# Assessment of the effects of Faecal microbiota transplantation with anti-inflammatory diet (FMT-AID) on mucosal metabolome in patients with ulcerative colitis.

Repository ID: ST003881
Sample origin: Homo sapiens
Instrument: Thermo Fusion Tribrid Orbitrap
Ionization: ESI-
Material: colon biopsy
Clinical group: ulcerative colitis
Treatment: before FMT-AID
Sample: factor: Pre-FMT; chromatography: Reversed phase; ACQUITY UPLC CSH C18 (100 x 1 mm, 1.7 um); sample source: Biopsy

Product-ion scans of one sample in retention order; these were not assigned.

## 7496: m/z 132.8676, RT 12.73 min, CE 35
59.9693/0.03
78.9583/0.03
96.9688/0.07
99.9252/0.11
100.9330/0.38
101.9234/0.03
102.9312/0.12
115.9201/0.55
132.8671/1.00

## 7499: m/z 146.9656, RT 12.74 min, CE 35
60.9478/0.04
60.9499/0.04
61.9879/1.00
89.0236/0.05
100.9324/0.05
102.9315/0.30
102.9482/0.06
131.1322/0.05
137.0823/0.05
146.9648/0.05

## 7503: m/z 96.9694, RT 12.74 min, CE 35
78.9585/1.00
79.9568/0.96

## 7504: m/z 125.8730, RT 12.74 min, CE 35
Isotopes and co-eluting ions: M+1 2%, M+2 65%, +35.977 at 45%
55.7114/0.91
61.8673/0.86
64.3578/0.84
64.3819/0.81
67.4731/1.00
71.3252/0.87
74.5185/0.79
95.8166/0.92
103.7765/0.79
118.0021/0.82

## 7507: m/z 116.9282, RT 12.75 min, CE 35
99.9252/1.00
100.9253/0.02
116.9278/0.92

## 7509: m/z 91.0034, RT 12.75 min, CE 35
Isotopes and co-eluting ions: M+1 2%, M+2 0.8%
52.2942/0.75
53.2742/0.70
55.1452/0.70
69.0705/0.79
73.6313/0.92
86.6616/1.00

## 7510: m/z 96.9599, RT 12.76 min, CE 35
78.9585/0.40
79.9568/0.34
96.9595/1.00

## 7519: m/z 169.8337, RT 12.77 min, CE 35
63.0693/0.02
78.9583/0.03
81.0289/0.03
132.8671/0.29
134.8646/1.00
134.8937/0.13
169.8331/0.10

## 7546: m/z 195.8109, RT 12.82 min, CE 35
160.8413/1.00
164.8354/0.04
195.8101/0.36

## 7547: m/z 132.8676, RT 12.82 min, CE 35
60.9971/0.03
78.9583/0.06
96.9687/0.04
99.9249/0.13
99.9281/0.03
100.9331/0.36
102.9312/0.13
115.0752/0.03
115.9200/0.57
132.8672/1.00

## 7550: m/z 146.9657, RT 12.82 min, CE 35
61.9878/1.00
102.9312/0.21
102.9481/0.09
123.1369/0.06

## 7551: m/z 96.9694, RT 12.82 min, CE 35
78.9585/1.00
79.9568/0.99

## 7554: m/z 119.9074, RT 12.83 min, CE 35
61.9878/1.00
64.9073/0.29
87.8935/0.27

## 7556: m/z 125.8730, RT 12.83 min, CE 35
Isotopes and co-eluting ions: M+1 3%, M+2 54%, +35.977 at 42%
60.4222/0.82
61.5083/1.00
93.9669/0.72
97.6393/0.74
101.3036/0.84
101.3080/0.95
117.5927/0.73

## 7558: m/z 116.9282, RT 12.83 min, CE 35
99.9252/1.00
100.9254/0.03
116.9279/0.91

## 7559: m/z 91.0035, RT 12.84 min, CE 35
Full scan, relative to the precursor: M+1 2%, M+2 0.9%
50.8880/0.92
65.1868/0.95
67.2691/1.00
71.5079/0.85
73.1096/0.80
82.8787/0.86
82.8821/0.79

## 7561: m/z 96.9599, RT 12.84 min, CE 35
78.9585/0.35
79.9568/0.40
96.9595/1.00

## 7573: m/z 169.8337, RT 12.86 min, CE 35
61.9914/0.03
132.8672/0.32
134.8646/1.00
134.8938/0.11
148.8091/0.04
148.8180/0.04
148.8525/0.03
152.9082/0.03
169.8334/0.16

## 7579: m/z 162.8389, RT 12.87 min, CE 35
94.9244/0.13
111.1219/0.04
121.9249/0.04
162.8383/1.00

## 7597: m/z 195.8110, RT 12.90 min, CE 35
160.8413/1.00
164.8351/0.03
195.8101/0.35

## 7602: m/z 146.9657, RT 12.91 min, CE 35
53.0784/0.06
61.9879/1.00
89.0238/0.11
91.8981/0.06
100.9252/0.07
100.9330/0.09
102.9312/0.18
106.9397/0.08
124.9002/0.06

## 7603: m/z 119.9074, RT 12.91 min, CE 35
51.4164/0.36
54.1622/0.32
55.3470/0.45
56.0730/0.31
61.9877/1.00
62.1731/0.31
77.4581/0.32
80.3492/0.38
81.2794/0.30
99.1964/0.37
99.2004/0.36
102.9973/0.32
104.7079/0.33

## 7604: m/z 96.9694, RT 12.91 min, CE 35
78.9585/1.00
79.9568/0.94

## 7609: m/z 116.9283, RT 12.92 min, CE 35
99.9252/1.00
100.9253/0.02
116.9279/0.86

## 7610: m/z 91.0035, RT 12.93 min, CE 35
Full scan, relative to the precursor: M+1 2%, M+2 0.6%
62.6583/0.82
70.1590/1.00
81.1294/0.81
82.5744/0.88
86.3932/0.84

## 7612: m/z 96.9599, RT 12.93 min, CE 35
78.9585/0.32
79.9568/0.31
80.9880/0.01
83.9985/0.01
96.9596/1.00

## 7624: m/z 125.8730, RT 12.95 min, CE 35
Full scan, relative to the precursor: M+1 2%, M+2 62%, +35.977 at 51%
63.0130/1.00
87.6033/0.90
114.2532/0.88

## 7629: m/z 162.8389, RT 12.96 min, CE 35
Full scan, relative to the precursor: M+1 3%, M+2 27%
67.9731/0.04
72.1030/0.05
94.9242/0.09
121.0344/0.04
162.8382/1.00

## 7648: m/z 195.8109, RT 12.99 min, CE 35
158.8458/0.02
160.8412/1.00
164.8353/0.03
195.8100/0.37

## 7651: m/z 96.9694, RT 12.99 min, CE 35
78.9585/0.80
79.9568/1.00
